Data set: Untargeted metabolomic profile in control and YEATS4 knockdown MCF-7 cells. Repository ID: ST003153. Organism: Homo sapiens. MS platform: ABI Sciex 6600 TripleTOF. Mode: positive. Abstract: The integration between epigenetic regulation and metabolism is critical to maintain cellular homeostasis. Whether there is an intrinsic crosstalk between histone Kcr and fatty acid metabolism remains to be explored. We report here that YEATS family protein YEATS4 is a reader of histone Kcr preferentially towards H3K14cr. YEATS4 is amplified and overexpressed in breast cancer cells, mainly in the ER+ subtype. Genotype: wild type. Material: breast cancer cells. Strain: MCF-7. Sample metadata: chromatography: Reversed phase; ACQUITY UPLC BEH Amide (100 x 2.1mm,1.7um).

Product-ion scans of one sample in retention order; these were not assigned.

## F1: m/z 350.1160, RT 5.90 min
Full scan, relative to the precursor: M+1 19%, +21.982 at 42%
76.023/97,
84.046/48,
116.017/24,
118.039/100,
121.029/36,
130.055/48,
142.038/24,
162.028/36,
179.058/36,
203.052/96

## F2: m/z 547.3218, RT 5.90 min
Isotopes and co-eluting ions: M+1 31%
70.070/3,
294.167/3,
311.197/2,
337.218/2,
365.204/2,
377.666/2,
382.235/2,
512.270/3,
529.309/3,
547.314/100

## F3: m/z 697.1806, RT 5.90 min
361.061/25,
375.076/19,
513.151/100,
527.168/33,
528.159/25,
529.122/65,
543.146/25,
547.314/63,
551.095/32,
697.171/38

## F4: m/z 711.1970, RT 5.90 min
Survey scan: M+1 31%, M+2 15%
109.982/7,
191.045/7,
207.020/17,
359.104/31,
375.081/31,
527.171/90,
529.118/10,
543.137/100,
565.109/26,
711.201/31

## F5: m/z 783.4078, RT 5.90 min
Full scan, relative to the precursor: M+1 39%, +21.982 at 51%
207.018/3,
228.873/3,
359.099/10,
396.113/6,
527.184/13,
543.150/6,
565.135/6,
711.193/6,
711.366/6,
783.411/100

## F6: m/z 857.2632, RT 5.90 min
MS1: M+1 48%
359.117/14,
527.161/9,
528.175/14,
543.140/9,
673.220/9,
689.205/64,
695.198/9,
711.201/73,
783.399/22,
857.267/100

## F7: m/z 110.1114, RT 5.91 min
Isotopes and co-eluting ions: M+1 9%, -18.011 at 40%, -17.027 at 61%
42.043/10,
45.064/12,
46.040/18,
49.060/100,
72.055/5,
73.060/29,
74.068/11,
93.083/15

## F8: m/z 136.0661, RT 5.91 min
49.062/6,
67.031/6,
91.057/6,
92.027/12,
93.087/6,
94.042/6,
109.013/12,
119.036/100,
136.064/20

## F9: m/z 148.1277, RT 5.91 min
41.041/8,
42.043/8,
56.049/10,
57.054/13,
74.009/11,
84.046/32,
85.050/100

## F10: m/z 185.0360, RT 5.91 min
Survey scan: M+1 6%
54.037/10,
56.049/20,
56.967/10,
74.006/10,
84.048/26,
85.051/100,
87.101/15,
96.015/15,
102.971/15,
124.011/25

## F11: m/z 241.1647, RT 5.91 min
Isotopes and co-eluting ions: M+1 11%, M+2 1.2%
58.067/16,
70.066/3,
84.082/8,
98.097/1,
98.978/2,
128.110/5,
144.107/1,
168.105/1,
196.105/8,
241.163/100

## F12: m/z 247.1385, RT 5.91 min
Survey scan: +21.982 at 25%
58.064/6,
72.082/26,
84.046/6,
86.103/9,
128.110/6,
136.066/5,
196.103/6,
241.165/100,
247.136/6

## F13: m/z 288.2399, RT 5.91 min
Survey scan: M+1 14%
55.054/5,
60.083/11,
72.081/100,
84.082/16,
86.100/16,
130.090/11,
141.145/11,
189.169/16,
229.166/11,
288.239/66

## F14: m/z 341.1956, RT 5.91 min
70.067/81,
90.038/11,
116.076/26,
127.094/11,
155.086/100,
181.100/21,
187.116/21,
198.133/21,
209.096/16,
226.128/26

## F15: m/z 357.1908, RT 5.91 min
60.044/15,
70.064/90,
84.083/15,
116.074/53,
127.092/22,
155.086/100,
185.095/37,
203.110/29,
242.120/53,
244.175/22

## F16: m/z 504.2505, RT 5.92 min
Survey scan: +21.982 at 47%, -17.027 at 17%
72.083/100,
74.063/23,
171.081/23,
191.035/23,
201.124/23,
209.019/23,
235.106/35,
242.159/35,
270.162/35,
375.073/35

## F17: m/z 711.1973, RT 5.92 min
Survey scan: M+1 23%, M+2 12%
191.047/8,
207.020/13,
295.105/5,
359.104/22,
375.081/28,
397.054/8,
527.161/100,
543.140/100,
565.115/19,
711.201/29

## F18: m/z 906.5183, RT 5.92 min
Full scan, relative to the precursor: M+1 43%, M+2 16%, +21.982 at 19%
162.117/4,
356.764/4,
359.085/4,
359.927/4,
429.119/4,
527.177/7,
543.140/12,
711.205/4,
760.165/4,
906.526/100

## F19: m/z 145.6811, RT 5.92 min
43.019/89,
44.051/6,
45.035/79,
58.067/7,
60.083/42,
87.047/100

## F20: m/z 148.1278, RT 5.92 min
41.040/5,
42.042/8,
56.049/9,
57.054/14,
60.082/8,
74.006/9,
84.046/37,
85.050/100,
87.046/16,
89.050/5

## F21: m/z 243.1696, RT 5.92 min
42.033/5,
57.052/16,
84.047/66,
85.049/100,
101.991/11,
124.009/11,
128.108/11,
140.018/11,
158.033/11,
243.173/52

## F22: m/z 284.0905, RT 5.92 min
54.945/25,
60.048/25,
70.067/50,
85.030/75,
100.022/50,
110.075/100,
146.035/50,
167.101/50,
171.950/50,
187.114/50

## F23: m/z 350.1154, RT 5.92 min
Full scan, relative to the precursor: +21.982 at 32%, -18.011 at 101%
76.024/59,
84.046/19,
100.022/13,
116.021/13,
118.034/100,
130.053/19,
146.028/13,
162.031/19,
172.079/13,
203.058/70

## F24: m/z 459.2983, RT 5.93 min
76.013/11,
78.086/11,
78.961/11,
79.887/11,
103.896/11,
104.107/11,
118.034/11,
128.115/11,
191.045/34,
459.303/100

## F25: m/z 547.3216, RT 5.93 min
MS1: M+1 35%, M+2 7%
127.088/1,
183.131/2,
266.166/2,
294.165/2,
298.716/1,
311.197/4,
337.213/1,
354.252/1,
365.204/2,
547.317/100

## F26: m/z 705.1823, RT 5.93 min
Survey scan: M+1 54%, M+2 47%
151.931/8,
389.889/16,
400.269/16,
518.440/16,
521.154/23,
527.171/16,
537.123/31,
547.314/100,
559.108/72,
705.179/48

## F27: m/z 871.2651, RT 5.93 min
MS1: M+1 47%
198.856/33,
207.113/33,
218.744/33,
527.187/67,
652.136/67,
695.224/100,
705.194/67,
705.418/67,
711.208/67,
863.276/67

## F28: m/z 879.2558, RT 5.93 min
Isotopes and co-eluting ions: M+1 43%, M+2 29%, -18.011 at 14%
165.023/7,
167.974/7,
191.033/7,
207.026/7,
527.164/63,
543.136/100,
565.112/13,
695.232/32,
711.186/71,
733.169/42

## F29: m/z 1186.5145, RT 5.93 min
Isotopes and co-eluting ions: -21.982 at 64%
158.082/5,
163.088/5,
267.305/9,
372.182/9,
374.899/9,
529.813/9,
543.130/14,
879.293/14,
879.484/9,
1186.500/100

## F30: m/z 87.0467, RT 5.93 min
40.006/43,
40.926/43,
41.940/50,
43.019/43,
43.914/43,
44.016/43,
45.037/100,
47.062/43,
53.040/50,
70.033/50

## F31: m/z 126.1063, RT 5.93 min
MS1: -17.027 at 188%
41.042/33,
41.919/29,
42.926/29,
61.918/33,
81.060/67,
84.999/33,
93.948/33,
96.066/100,
97.078/33,
109.082/33

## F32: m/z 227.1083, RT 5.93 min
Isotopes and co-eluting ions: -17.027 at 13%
79.981/33,
81.047/33,
83.055/33,
91.024/33,
95.026/33,
96.083/67,
103.074/33,
106.030/33,
110.073/100,
124.012/67

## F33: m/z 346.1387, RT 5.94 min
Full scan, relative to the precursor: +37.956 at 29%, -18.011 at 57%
56.051/67,
70.071/33,
98.986/67,
105.057/33,
115.000/33,
150.004/33,
174.998/67,
191.043/67,
197.059/67,
214.094/100

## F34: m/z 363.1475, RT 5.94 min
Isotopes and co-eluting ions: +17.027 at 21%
42.061/67,
43.023/33,
56.051/100,
84.044/33,
142.033/100,
185.105/67,
191.047/67,
216.097/67,
245.063/67,
266.116/100

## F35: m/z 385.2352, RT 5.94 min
70.067/9,
88.024/23,
99.050/9,
114.056/9,
116.074/9,
134.029/94,
136.066/100,
255.153/14,
272.180/9,
288.181/9

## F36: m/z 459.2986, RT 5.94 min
60.027/6,
70.063/6,
88.021/6,
117.990/6,
134.036/12,
136.064/6,
189.167/12,
191.051/12,
313.084/19,
459.303/100

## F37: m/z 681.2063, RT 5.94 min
191.049/13,
242.172/13,
345.086/27,
359.104/13,
459.297/27,
513.154/100,
527.164/33,
535.135/20,
562.229/13,
681.207/43

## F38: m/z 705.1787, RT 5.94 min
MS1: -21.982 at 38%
359.112/31,
360.111/31,
513.158/46,
521.151/46,
527.177/31,
537.120/61,
541.072/31,
559.094/100,
636.806/31,
705.176/76

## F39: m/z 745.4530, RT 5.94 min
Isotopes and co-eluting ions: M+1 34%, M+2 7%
728.428/1,
743.162/1,
745.447/100

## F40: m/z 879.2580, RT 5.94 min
527.161/7,
543.133/14,
695.224/6,
711.197/9,
733.169/7,
745.443/100,
879.247/25

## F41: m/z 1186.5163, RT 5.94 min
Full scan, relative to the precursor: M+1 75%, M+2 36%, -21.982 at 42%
145.943/4,
172.141/4,
240.783/4,
269.845/4,
277.934/4,
314.685/4,
527.171/8,
543.143/8,
879.251/15,
1186.525/100

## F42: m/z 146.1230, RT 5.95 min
43.019/75,
45.035/65,
58.067/7,
60.083/48,
87.047/100

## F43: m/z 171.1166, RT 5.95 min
60.083/44,
83.061/27,
84.065/20,
85.078/21,
87.046/100,
96.070/25,
97.074/47,
110.079/19,
124.091/17,
125.095/82

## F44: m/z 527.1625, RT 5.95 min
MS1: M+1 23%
191.049/76,
359.104/100,
381.093/16,
527.165/18

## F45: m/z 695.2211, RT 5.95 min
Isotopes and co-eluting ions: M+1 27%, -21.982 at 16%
191.051/7,
359.101/23,
381.077/4,
527.155/100,
549.134/12,
695.217/26

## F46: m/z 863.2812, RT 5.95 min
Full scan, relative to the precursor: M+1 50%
359.107/10,
527.158/98,
549.150/4,
695.221/54,
695.366/4,
717.196/32,
863.277/100

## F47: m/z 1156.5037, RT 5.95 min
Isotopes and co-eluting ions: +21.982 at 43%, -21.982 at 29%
522.143/4,
527.161/11,
558.713/4,
695.232/8,
717.207/4,
863.281/18,
863.397/4,
977.460/4,
1050.008/4,
1156.496/100

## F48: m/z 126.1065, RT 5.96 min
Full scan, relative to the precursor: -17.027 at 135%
41.066/86,
43.053/86,
45.011/86,
45.912/86,
64.918/100,
81.030/100,
102.984/100,
109.083/100,
113.148/100,
124.017/100

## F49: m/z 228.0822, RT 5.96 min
56.051/10,
84.047/100

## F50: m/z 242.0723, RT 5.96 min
58.066/100,
59.070/22,
70.067/34,
71.070/22,
72.081/22,
84.083/45,
98.978/45,
129.109/22,
196.105/22,
197.100/34

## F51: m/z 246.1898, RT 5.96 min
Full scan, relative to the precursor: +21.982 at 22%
55.057/10,
70.069/56,
72.081/89,
84.082/100,
85.032/20,
86.061/20,
129.105/30,
130.087/75,
147.114/30,
242.166/30

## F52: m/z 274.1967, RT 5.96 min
60.057/13,
70.066/100,
72.083/13,
112.089/13,
115.091/9,
116.076/13,
158.104/13,
175.127/30,
198.120/13,
257.176/13

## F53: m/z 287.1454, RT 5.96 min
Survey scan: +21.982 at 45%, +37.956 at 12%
49.898/8,
68.037/8,
70.068/100,
83.969/8,
87.063/8,
88.116/15,
127.089/23,
155.082/30,
212.106/15,
275.000/15

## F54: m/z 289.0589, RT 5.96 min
70.067/18,
72.082/18,
84.084/18,
112.025/28,
140.020/57,
158.033/37,
169.050/18,
186.028/100,
197.041/18,
243.048/37

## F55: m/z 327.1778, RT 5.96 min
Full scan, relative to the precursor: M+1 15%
70.067/100,
98.986/81,
116.071/30,
121.037/12,
127.091/18,
155.084/30,
173.094/24,
184.116/12,
197.043/12,
212.110/12

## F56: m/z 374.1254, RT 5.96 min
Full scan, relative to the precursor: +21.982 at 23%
70.029/12,
84.048/25,
116.020/18,
125.019/18,
130.050/18,
145.067/40,
182.043/100,
199.078/18,
228.051/31,
238.065/18

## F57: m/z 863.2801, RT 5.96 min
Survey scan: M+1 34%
79.087/5,
182.041/5,
191.047/5,
359.104/5,
527.165/78,
695.232/37,
717.211/40,
863.277/100

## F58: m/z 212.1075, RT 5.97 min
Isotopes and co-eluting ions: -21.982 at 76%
42.038/67,
45.036/67,
54.046/33,
83.062/67,
84.083/100,
100.081/67,
109.997/67,
127.091/67,
156.808/67,
167.085/100

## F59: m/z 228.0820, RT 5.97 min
56.966/100,
60.029/50,
72.070/50,
81.049/50,
84.046/50,
85.062/50,
109.069/50,
127.962/100,
164.034/100,
167.086/100

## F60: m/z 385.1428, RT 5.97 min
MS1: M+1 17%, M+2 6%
88.024/24,
134.031/94,
136.064/100

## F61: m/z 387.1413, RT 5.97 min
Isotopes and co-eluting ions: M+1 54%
88.028/13,
90.022/10,
130.058/6,
134.033/39,
135.032/6,
136.066/100,
232.016/6,
387.140/6

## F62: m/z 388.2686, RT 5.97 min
57.070/18,
71.087/26,
84.082/69,
101.110/18,
111.050/26,
129.105/100,
134.026/18,
136.028/26,
137.064/18,
162.033/18

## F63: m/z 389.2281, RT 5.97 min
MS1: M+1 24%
70.067/24,
74.061/19,
115.091/14,
116.073/19,
129.057/14,
144.084/14,
158.095/70,
175.123/45,
259.152/27,
389.230/100

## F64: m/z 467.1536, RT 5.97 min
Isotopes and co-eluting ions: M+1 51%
69.878/3,
82.034/3,
120.069/3,
126.045/3,
129.105/3,
147.078/3,
335.111/6,
389.236/13,
449.139/6,
467.150/100

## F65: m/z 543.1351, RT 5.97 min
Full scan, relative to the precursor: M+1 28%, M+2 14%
147.084/4,
191.043/17,
207.020/100,
359.105/25,
375.074/39,
397.055/12,
467.160/9,
527.162/4

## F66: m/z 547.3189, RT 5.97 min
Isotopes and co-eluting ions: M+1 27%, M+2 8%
147.082/1,
191.043/1,
207.022/2,
294.168/2,
311.201/2,
365.210/2,
382.236/2,
400.253/3,
530.287/2,
547.318/100

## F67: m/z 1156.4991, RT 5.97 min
317.006/6,
400.245/6,
547.318/76,
1096.346/6,
1116.310/6,
1156.503/100

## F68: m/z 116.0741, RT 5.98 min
70.067/100

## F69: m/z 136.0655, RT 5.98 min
43.024/5,
65.012/14,
67.030/9,
70.068/9,
91.055/9,
92.027/23,
94.043/14,
109.010/14,
119.041/100,
136.066/67

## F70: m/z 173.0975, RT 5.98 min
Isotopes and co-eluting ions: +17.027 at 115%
42.034/10,
55.059/10,
56.050/20,
57.073/10,
67.058/10,
70.068/100,
84.045/20,
100.027/20,
116.073/20,
119.038/20

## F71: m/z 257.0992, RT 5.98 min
85.079/100,
98.988/4,
103.090/18,
125.004/38

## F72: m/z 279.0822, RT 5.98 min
57.073/14,
85.077/7,
149.028/100,
201.050/11

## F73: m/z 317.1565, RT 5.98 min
41.940/5,
57.070/5,
70.067/100,
85.079/5,
127.090/9,
147.085/14,
149.028/23,
155.088/14,
201.052/9,
279.101/14

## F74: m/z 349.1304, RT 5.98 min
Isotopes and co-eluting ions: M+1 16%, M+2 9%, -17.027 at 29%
84.046/41,
130.054/36,
142.035/64,
147.087/14,
162.028/13,
170.033/29,
171.083/100,
179.052/13,
199.061/10,
245.068/18

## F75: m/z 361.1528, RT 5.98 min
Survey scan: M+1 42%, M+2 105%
85.079/100,
86.097/50,
142.038/75,
171.079/50,
193.006/75,
285.015/50,
302.117/50,
315.143/50,
316.129/50,
349.171/50

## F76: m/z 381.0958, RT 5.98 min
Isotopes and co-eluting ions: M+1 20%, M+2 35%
71.087/33,
82.016/33,
118.974/67,
169.005/67,
182.032/67,
196.009/67,
210.032/67,
226.116/100,
264.080/67,
276.089/67

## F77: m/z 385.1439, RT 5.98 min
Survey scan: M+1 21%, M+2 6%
88.023/29,
97.030/5,
134.031/85,
136.066/100

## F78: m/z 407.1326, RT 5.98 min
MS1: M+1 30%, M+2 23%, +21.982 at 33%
67.993/9,
76.017/9,
88.021/28,
100.048/19,
134.031/56,
136.064/100,
142.050/19,
233.066/19,
250.128/19,
362.102/28

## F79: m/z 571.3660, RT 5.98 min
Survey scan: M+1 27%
70.066/33,
86.100/33,
104.042/33,
128.023/67,
191.049/67,
192.049/33,
207.022/33,
244.183/100,
403.093/67,
418.928/67

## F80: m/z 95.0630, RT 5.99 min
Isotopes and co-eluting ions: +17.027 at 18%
40.908/50,
41.038/100,
42.035/43,
49.987/43,
54.037/100,
55.042/43,
68.051/100,
72.019/50,
72.899/50,
95.063/100

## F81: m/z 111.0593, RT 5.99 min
54.036/4,
55.043/7,
56.048/6,
57.054/4,
67.039/4,
81.048/35,
82.054/100,
83.059/21,
84.068/4

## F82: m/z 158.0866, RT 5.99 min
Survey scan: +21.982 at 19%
56.054/12,
82.057/25,
83.063/82,
84.065/25,
85.071/19,
93.050/31,
95.062/19,
110.073/100,
111.075/19,
112.077/25

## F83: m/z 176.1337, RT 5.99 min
43.018/22,
55.055/44,
56.053/22,
57.033/33,
58.065/33,
60.084/100,
69.075/22,
70.066/55,
71.070/44,
116.111/44

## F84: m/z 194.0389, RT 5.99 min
55.964/50,
58.054/50,
82.064/50,
90.028/50,
100.022/100,
116.111/50,
121.089/50,
148.108/50,
149.065/50,
149.826/50

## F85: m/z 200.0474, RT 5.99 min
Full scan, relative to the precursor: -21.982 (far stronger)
54.984/7,
70.072/7,
71.955/5,
84.086/5,
98.976/100,
114.092/5,
154.046/5

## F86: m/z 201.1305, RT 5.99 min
58.066/100,
64.074/11,
67.882/11,
70.064/23,
71.955/23,
98.978/46,
99.981/34,
107.012/11,
109.086/11,
116.968/11

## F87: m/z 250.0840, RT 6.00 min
68.986/25,
72.976/25,
76.024/25,
84.087/50,
101.066/50,
158.001/50,
163.980/100,
186.120/50,
205.065/50,
237.294/50

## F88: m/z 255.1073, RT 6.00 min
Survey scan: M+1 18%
106.036/5,
123.058/100

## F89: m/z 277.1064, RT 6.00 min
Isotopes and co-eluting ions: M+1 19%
74.064/13,
76.022/19,
99.058/100,
106.033/13,
123.061/44,
150.023/13,
157.047/19,
158.033/13,
162.031/13,
209.005/13

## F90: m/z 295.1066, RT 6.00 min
56.050/67,
70.068/33,
73.899/33,
74.061/33,
87.094/33,
88.027/67,
97.040/33,
116.037/67,
134.031/100,
160.050/67

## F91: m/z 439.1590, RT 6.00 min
92.879/50,
104.025/50,
136.862/50,
150.040/50,
166.034/50,
188.063/50,
194.946/50,
211.088/50,
216.009/50,
277.103/100

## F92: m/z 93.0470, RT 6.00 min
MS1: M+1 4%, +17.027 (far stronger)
46.058/29,
46.978/29,
49.057/29,
50.010/29,
51.022/29,
52.980/29,
54.944/29,
66.037/100,
84.057/33,
93.049/67

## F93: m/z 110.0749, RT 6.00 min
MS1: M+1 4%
49.059/8,
54.035/10,
56.050/100,
66.035/29,
69.047/9,
81.045/21,
82.054/48,
83.062/66,
93.047/48,
110.076/10

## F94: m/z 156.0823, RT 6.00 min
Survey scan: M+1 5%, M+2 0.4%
56.050/7,
81.045/5,
82.054/16,
83.063/61,
93.047/33,
95.062/6,
110.075/100

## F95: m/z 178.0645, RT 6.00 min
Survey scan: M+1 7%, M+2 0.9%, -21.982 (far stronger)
56.049/9,
66.037/6,
68.052/6,
81.048/7,
82.056/14,
83.063/65,
93.047/38,
95.065/7,
110.075/100

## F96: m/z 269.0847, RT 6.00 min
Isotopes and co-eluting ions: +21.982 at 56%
45.073/50,
67.043/50,
81.048/100,
85.930/50,
92.923/50,
107.032/50,
110.073/100,
122.075/100,
130.029/100,
156.080/100

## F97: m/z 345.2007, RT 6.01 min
100.056/100,
114.056/67,
115.086/67,
116.074/67,
143.124/67,
152.083/67,
158.097/100,
175.125/67,
191.047/67,
215.124/67

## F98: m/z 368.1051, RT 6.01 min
70.066/9,
84.051/9,
154.979/9,
168.010/9,
182.993/14,
191.045/23,
200.043/100,
245.160/9,
262.074/9,
278.082/9

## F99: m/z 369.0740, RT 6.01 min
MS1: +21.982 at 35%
156.978/75,
170.007/100,
173.031/50,
180.985/75,
183.986/100,
200.047/100,
214.078/50,
230.086/50,
264.073/50,
279.081/50

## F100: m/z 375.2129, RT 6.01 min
70.066/8,
98.923/8,
100.053/8,
104.029/8,
130.055/16,
175.123/16,
191.041/32,
207.020/100,
220.007/32,
375.217/32

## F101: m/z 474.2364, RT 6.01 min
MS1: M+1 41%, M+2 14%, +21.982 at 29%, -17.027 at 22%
70.063/33,
129.105/67,
131.067/33,
173.105/33,
182.032/33,
185.101/67,
191.053/33,
201.094/100,
207.016/33,
244.132/100

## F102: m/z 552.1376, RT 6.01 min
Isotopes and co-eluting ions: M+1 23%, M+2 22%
191.045/30,
200.049/30,
207.026/61,
216.019/100,
355.070/30,
368.105/61,
375.081/45,
384.081/97,
406.049/30,
552.132/30

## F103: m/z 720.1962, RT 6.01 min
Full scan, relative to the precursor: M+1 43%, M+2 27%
108.982/13,
368.105/27,
384.076/54,
527.152/40,
536.160/100,
543.157/27,
552.138/67,
559.128/27,
574.128/27,
574.253/27

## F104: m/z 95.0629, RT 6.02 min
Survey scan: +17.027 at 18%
41.043/100,
42.037/43,
47.916/43,
48.912/43,
49.994/43,
52.024/43,
52.990/43,
54.039/50,
55.042/43,
55.945/43

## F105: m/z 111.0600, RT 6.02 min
56.052/7,
81.047/25,
82.054/100,
83.063/34,
94.049/6

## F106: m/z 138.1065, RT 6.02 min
43.017/33,
54.033/33,
67.044/67,
68.051/67,
81.045/67,
82.054/100,
83.064/33,
94.073/33,
95.065/100,
96.047/33

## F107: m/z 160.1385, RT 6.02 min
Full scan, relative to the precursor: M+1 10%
43.018/11,
44.051/5,
55.055/100,
58.066/6,
59.051/26,
60.082/58,
83.050/33,
100.077/4,
101.061/28,
160.141/8

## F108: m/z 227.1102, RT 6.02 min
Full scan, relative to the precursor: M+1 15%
43.019/25,
55.054/100,
60.082/75,
70.067/75,
83.057/50,
84.047/75,
101.065/100,
110.078/75,
116.070/50,
124.011/50

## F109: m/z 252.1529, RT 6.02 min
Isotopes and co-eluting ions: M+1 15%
43.020/9,
49.899/9,
57.036/9,
99.059/9,
101.064/9,
104.108/100,
110.069/9,
132.107/24,
136.041/9,
153.071/9

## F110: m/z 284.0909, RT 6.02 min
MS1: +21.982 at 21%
69.037/19,
70.068/100,
71.049/19,
86.097/19,
100.026/28,
110.073/19,
112.115/19,
116.075/19,
130.129/28,
187.111/28

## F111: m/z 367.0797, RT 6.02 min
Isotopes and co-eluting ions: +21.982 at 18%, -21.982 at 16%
154.983/15,
155.089/24,
165.995/19,
168.014/65,
181.990/100,
196.023/15,
213.127/33,
233.044/15,
250.070/15,
270.155/19

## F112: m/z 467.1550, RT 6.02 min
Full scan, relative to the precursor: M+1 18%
203.058/1,
259.990/1,
287.085/4,
335.108/2,
348.056/1,
449.139/1,
467.156/100

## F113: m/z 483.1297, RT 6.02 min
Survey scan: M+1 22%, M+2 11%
57.014/3,
100.093/3,
147.082/6,
182.087/3,
188.087/3,
207.881/3,
214.263/3,
228.064/3,
467.150/44,
483.131/100

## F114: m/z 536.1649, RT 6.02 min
147.068/24,
191.047/31,
200.045/74,
281.071/55,
359.102/17,
368.114/100,
390.093/22,
415.036/22,
483.128/17,
503.148/13

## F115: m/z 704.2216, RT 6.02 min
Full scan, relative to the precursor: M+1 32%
147.821/9,
191.053/9,
200.051/9,
359.110/14,
368.109/30,
390.082/9,
401.215/9,
527.165/14,
536.157/100,
558.142/44

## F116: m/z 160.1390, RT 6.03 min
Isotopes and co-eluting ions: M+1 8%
43.019/6,
55.056/100,
58.065/10,
59.050/28,
60.083/63,
83.053/40,
101.064/35,
160.143/9

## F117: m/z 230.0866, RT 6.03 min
55.055/44,
56.049/8,
58.067/100,
59.050/18,
60.081/27,
70.067/8,
83.053/21,
84.052/5,
101.064/15,
160.141/8

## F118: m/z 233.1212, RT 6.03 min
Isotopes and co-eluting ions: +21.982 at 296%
50.966/10,
55.055/30,
56.052/10,
58.065/20,
72.082/100,
84.043/10,
123.064/10,
134.057/10,
148.829/10,
175.976/10
